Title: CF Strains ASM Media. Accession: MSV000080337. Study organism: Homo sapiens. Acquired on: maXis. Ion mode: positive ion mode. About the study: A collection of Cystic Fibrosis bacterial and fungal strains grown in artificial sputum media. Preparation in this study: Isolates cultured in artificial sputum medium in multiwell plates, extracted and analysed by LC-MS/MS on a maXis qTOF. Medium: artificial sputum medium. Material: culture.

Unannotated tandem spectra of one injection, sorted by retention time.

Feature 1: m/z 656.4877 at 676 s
> 20 %: 656.487 225.076 432.233 544.357
5–20 %: 208.132 288.231 264.272 394.254 546.361 588.543 197.078 375.710 373.236 343.193 229.192 270.193 334.241 293.172 556.315 213.165 249.089 270.222

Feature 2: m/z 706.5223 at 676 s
> 20 %: 184.072 706.524
5–20 %: 647.449 306.135 334.136 264.259 548.393 594.397 179.103 239.252 420.201 283.264 345.828 400.246 561.508 285.298 170.084 316.137 418.268 376.265 306.826 530.373

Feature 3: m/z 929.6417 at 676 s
> 20 %: 929.640
5–20 %: 870.642 186.127 184.078 926.636 927.592 351.320 758.547 848.623 291.150 494.390 507.273 661.440 178.122 275.172 696.488 770.595 869.619 404.192 423.402 392.197 847.657

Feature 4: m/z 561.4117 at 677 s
> 20 %: 561.412 559.383 449.286 559.522 282.279 515.316
5–20 %: 299.299 337.169 516.330 169.120 309.345 450.286 93.069 172.039 327.343 337.195 363.174 264.272 315.201 147.117 558.459 190.033

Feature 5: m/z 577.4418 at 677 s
> 20 %: 577.446 575.426 269.169
5–20 %: 463.297 81.072 253.176 119.087 275.222 135.080 205.157 215.143 307.219 333.171 152.980 459.369 123.116 272.206 155.107 223.031 465.320 223.166 381.263

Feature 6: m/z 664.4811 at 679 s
> 20 %: 661.466 662.470 225.075
5–20 %: 601.444 549.342 550.341 664.481 551.358 153.090 207.068 297.208 227.091 495.257 491.337 603.451 604.461 437.220 602.447 552.372 298.208 489.320 661.629

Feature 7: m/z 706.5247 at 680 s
> 20 %: 706.525 184.073 334.124
5–20 %: 432.271 594.396 482.274 185.075 352.137 121.105 370.151 291.225 549.411 551.427 98.983 300.191 124.999 294.276 167.079 181.128 392.270 290.211 507.426

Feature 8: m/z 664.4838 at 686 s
> 20 %: 661.465 664.484 227.090 662.471 225.075 549.342 603.461 551.360
5–20 %: 601.447 297.205 163.072 243.080 209.083 602.442 661.556 489.312 226.078 181.086 506.386 507.388 604.455 488.317

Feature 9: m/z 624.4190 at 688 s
> 20 %: 622.026 264.266 439.206 495.266 551.326 496.260 282.280
5–20 %: 558.020 393.974 607.394 552.339 437.977 372.289 236.236 391.973 540.001 175.129 250.258 439.780 170.974 149.949 254.255

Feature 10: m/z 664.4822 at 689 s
> 20 %: 661.465 664.485 662.473 551.353 601.445 603.454 227.092 549.341 264.271
5–20 %: 179.071 552.335 604.469 660.509 662.614 602.475 207.062 225.075 550.338 496.267 153.086 662.268 249.187

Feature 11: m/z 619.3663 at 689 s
> 20 %: 619.363 264.265 540.004 573.367 282.290 511.293 394.042 616.533 131.035 171.791 216.923 504.306 265.269 282.270 378.989 81.066 340.346 135.087 380.321 471.748 558.502 146.104

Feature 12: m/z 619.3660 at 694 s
> 20 %: 477.991 619.367 264.265 393.981 558.017 219.180 540.017 476.014 459.437 237.249 137.137 262.250 269.922 263.249 151.147 350.308 455.979 478.996 414.001 567.326 411.982 433.975

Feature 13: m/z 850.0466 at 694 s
> 20 %: 808.002 809.001
5–20 %: 850.043 433.194 811.019 615.296 809.978 464.230 315.285 812.622 676.975 355.079 472.270 675.987 810.555 846.532 846.619 712.618 462.279 848.523
≤ 5 %: 452.941 810.023

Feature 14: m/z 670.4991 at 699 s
> 20 %: 670.505 558.369
5–20 %: 497.405 178.093 193.118 246.289 559.379 249.070 560.393 216.133 183.059 334.129 176.141 236.099 348.246 235.098 519.384 177.091 197.125 311.225 239.086 296.127

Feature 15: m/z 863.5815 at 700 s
> 20 %: 863.585 861.569
5–20 %: 311.111 309.094 367.174 388.243 245.080 204.124 709.984 267.117 859.603 618.397 692.528 229.066 335.205 291.089 804.569 311.159 327.099 507.269 695.781 312.117

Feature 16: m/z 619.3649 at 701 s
> 20 %: 619.361 264.270 574.365 413.974 125.994 329.324 433.975 252.269 335.263 167.085 268.269 540.013 280.276 209.841 417.959 599.517 498.993 493.057 145.092 241.008 266.273 336.156

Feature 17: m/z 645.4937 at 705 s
> 20 %: 608.420 264.266
5–20 %: 282.279 264.308 337.234 608.493 497.389 498.390 265.327 163.075 193.115 609.416 177.087 276.120 578.487 608.476 626.430 643.456 131.094 178.091 643.505 209.107

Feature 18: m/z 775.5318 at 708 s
> 20 %: 775.536 184.074
5–20 %: 190.121 267.085 771.607 773.544 342.165 341.158 537.300 280.218 181.085 445.275 717.506 575.428 320.151 406.177 634.492 195.097 480.004 721.498 772.599 173.159

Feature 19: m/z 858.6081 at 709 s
> 20 %: 311.113 858.610 293.176 856.597 367.172 371.127 291.091
5–20 %: 237.110 385.181 335.227 293.111 167.069 801.538 802.535 311.177 130.156 274.076 275.087 294.182 294.103 855.606 233.082

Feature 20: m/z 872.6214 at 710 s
> 20 %: 872.617 870.604 420.207
5–20 %: 858.419 200.129 306.217 374.212 204.141 209.102 334.162 362.152 635.469 683.862 868.706 434.219 532.317 437.212 477.759 838.847 391.202 870.864 578.484

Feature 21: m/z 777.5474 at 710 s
> 20 %: 777.547 775.532
5–20 %: 391.259 715.504 717.521 774.614 265.075 663.423 521.393 665.429 522.392 773.549 597.478 623.470 735.593 462.964 518.372 391.339 246.945 283.079 508.290 718.529

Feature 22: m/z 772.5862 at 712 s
> 20 %: 285.096 267.085 341.155 283.080 221.079 268.092 265.073 323.160 269.088 307.082
5–20 %: 266.071 342.157 578.531 605.414 747.441 409.372 664.416 215.117 277.158 627.523 289.071 715.512

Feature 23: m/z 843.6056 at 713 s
> 20 %: 843.607
5–20 %: 783.584 87.043 649.486 548.408 762.593 761.606
≤ 5 %: 294.180 237.111 739.534 324.175 841.653 305.153 185.130 763.610 272.147 311.114 361.158 257.179 261.172 203.123 841.359

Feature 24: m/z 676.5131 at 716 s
> 20 %: 616.486 676.513 614.476 663.447 370.264 594.511 607.389 617.495 266.180 618.487 674.499 171.068 142.086 353.249 398.330 602.388 352.254 310.303 482.384 615.484 270.926 292.306

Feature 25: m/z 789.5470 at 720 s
> 20 %: 789.550 184.073 348.183 787.616 555.457 649.519
5–20 %: 786.018 167.985 376.164 421.249 437.199 191.901 599.531 635.434 651.524 367.201 716.572 786.589 629.919 87.047 481.237 675.466

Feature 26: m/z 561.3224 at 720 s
> 20 %: 561.324 559.382 559.505 515.315
5–20 %: 343.186 125.083 341.170 268.294 544.501 208.211 457.286 559.556 307.118 140.038 157.121 281.290 409.685 233.066 250.229 339.095 417.373 438.334

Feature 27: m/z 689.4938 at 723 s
> 20 %: 689.494 577.371
5–20 %: 579.382 465.245 578.374 619.520 266.114 425.249 239.049 517.375 167.074 504.100 538.632 273.089 577.490 240.059 322.974 687.166
≤ 5 %: 87.050 205.099 219.142 321.229

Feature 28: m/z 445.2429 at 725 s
> 20 %: 445.244
5–20 %: 399.243 319.060 356.215 200.101 253.140 341.193 264.263 357.139 283.154 223.097 421.295 149.021 313.256 443.347 239.176 163.006 417.245 317.078 400.253 440.673 371.273

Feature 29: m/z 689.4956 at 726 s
> 20 %: 689.495 577.371
5–20 %: 465.247 579.383 578.374 619.524
≤ 5 %: 208.137 466.254 263.233 309.199 593.163 410.262 686.441 341.237 329.176 221.136 417.228 580.378 341.730 620.524 686.500 143.107

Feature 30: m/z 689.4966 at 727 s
> 20 %: 689.496 577.370
5–20 %: 578.375 465.246 619.522
≤ 5 %: 579.386 538.596 620.541 447.236 685.420 97.105 257.055 448.238 676.903 195.065 132.075 252.195 254.150 578.099 178.051 399.168 521.305

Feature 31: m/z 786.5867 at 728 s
> 20 %: 786.586 784.568 184.073
5–20 %: 146.980 784.663 279.085 618.441 597.115 421.252 117.092 672.441 678.444 225.121 305.143 173.156 185.144 291.211 485.420 783.554 247.132 480.335 509.367

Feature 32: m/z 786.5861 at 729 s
> 20 %: 786.583 184.073 784.570
5–20 %: 146.982 506.306 124.016 279.084 674.455 376.178 684.558 725.550 742.293 184.099 281.104 87.044 358.153 731.572 214.150 336.156 185.077 600.508 319.131

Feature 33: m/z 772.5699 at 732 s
> 20 %: 772.567 391.280
5–20 %: 354.204 335.219 286.101 392.288 339.147 278.132 660.436 151.072 198.081 519.361 166.096 646.541 184.072 520.370 87.058 409.247 661.442 141.825 487.304 153.048

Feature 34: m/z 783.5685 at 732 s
> 20 %: 336.144 392.205 780.552 783.564 337.148 117.089 318.132 410.215 781.545 723.501 173.150 390.196 523.331 289.244 353.166 218.145 87.045 445.291 724.517 779.544 214.159 342.759

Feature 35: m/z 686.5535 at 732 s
> 20 %: 239.057 241.070 221.043 577.367 578.366 242.073 195.065 297.135 240.061 579.391 177.054
5–20 %: 223.059 257.067 193.049 295.122 149.059 316.149 353.118 169.053 179.069 93.071 314.132

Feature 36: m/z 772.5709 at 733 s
> 20 %: 772.568 391.280
5–20 %: 424.268 575.432 392.287 335.220 265.076 195.001 184.075 175.032 286.134 336.226 770.564 627.529 260.159 316.141 229.087 527.001 769.791 637.019 118.122 210.083

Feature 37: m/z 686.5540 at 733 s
> 20 %: 241.071 239.054 577.371 465.242 297.135 169.051 179.071 197.078 223.061 240.056 242.074
5–20 %: 221.057 195.063 619.525 222.050 295.119 151.074 313.132 167.087 193.052 673.526 269.139

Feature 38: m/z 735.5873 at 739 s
> 20 %: 391.263 521.394 184.073 409.268 735.591 522.409 392.263 279.132
5–20 %: 623.460 651.523 521.477 577.450 652.526 578.431 733.578 441.282 539.412 179.105 364.281 175.082 120.963 251.139

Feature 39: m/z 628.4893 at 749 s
> 20 %: 560.501 561.503
5–20 %: 141.996 329.137 472.344 270.981 245.227 283.271 352.914 203.123 515.342 264.269 475.312 99.078 625.310 281.267 111.041 498.696 263.056 560.609 353.201 608.604

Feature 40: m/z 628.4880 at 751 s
> 20 %: 560.502 561.506
5–20 %: 562.501 319.219 625.565 562.610 204.107 252.969 406.220 97.095 211.040 437.186 518.352 559.061 441.436 519.353 255.232 409.870 360.259 257.099 542.472 561.248

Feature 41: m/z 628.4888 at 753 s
> 20 %: 560.502 561.502
5–20 %: 562.509 518.344 204.106 358.071 355.068 625.298
≤ 5 %: 283.264 264.266 561.589 319.262 465.967 488.170 626.563 538.526 200.063 585.481 354.783 510.346 510.795 242.281

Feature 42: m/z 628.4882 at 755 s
> 20 %: 560.502 561.506
5–20 %: 562.505 518.347 115.076 524.848 563.521 184.050
≤ 5 %: 626.929 89.061 555.565 134.104 384.024 204.101 360.218 519.345 626.333 542.491 299.059 393.186 560.646 281.100

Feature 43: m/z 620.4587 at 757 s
> 20 %: 560.499 264.270 617.476 618.478 561.507 283.281 618.591 249.152 540.005 506.355 183.070 574.355 243.105
5–20 %: 111.115 216.920 282.271 349.230 239.108 239.086 474.303 618.397 338.375

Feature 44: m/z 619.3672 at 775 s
> 20 %: 619.364 573.350
5–20 %: 243.142 616.575 316.140 54.988 475.984 415.966 270.984 597.265 560.505 160.975 181.055 539.999 282.275 290.005 531.422 357.319 541.010 559.019 561.545 617.495

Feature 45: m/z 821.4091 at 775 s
> 20 %: 685.438
5–20 %: 686.441 161.103 158.116 312.289 481.822 156.139 200.122 159.191 166.092 176.143 348.153 156.117 664.460 159.095 704.501 163.098 280.158 754.583 158.071 444.285 665.598

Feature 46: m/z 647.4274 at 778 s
> 20 %: 264.268
5–20 %: 265.273 282.276 262.249 252.268 186.124 630.606 211.202 250.160 613.600 161.803 413.249 417.264 588.513 354.359 606.995 612.611 284.281 214.121 644.605 264.305 158.968

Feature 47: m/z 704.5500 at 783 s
> 20 %: 184.073 607.391 495.265 663.462 322.162 286.142 350.157
5–20 %: 551.331 185.076 263.127 304.153 592.433 664.451 185.158 480.998 123.119 273.201 444.252 686.433 104.109 195.101 701.558

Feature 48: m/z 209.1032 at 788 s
> 20 %: 150.066 169.079
5–20 %: 109.042 149.993 112.114 91.057 149.101 125.959 133.867 183.086 161.093 150.834 152.119 124.084

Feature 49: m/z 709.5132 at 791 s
> 20 %: 607.388 663.455 551.327 608.392 552.334 184.075 495.272 496.263 664.452
5–20 %: 186.078 665.462 226.961 111.113 540.816 664.603 444.863 507.193 485.279 666.459 379.917 117.014 310.910

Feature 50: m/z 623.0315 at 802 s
> 20 %: 623.034 540.003 413.973 558.008 416.043
5–20 %: 456.000 477.988 140.060 292.998 287.977 537.649 602.016 186.965 221.017 322.663 453.864 471.699 438.804 340.352 127.992 168.003 291.935

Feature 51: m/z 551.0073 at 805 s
> 20 %: 115.961 133.971 117.959 536.996 166.946 135.975 403.476 386.454 264.266 438.750 95.010 166.025 404.471 527.497
5–20 %: 131.974 511.000 507.156 528.081 431.502 469.263 96.019 162.991

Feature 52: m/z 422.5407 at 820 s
> 20 %: 131.001 167.023 375.222 331.216 149.013 335.197 351.898 295.190 357.206 376.219 286.996 297.688
5–20 %: 319.924 256.911 330.982 290.950 118.981 361.868 242.875 244.881 335.896 202.025

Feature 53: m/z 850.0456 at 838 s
> 20 %: 808.002
5–20 %: 808.151 461.373 108.875 667.686 257.950 161.032 808.991 122.082 360.032 374.085 546.739 283.063 205.144 810.006 622.139 568.163 645.777 452.818 388.979 543.819 370.120
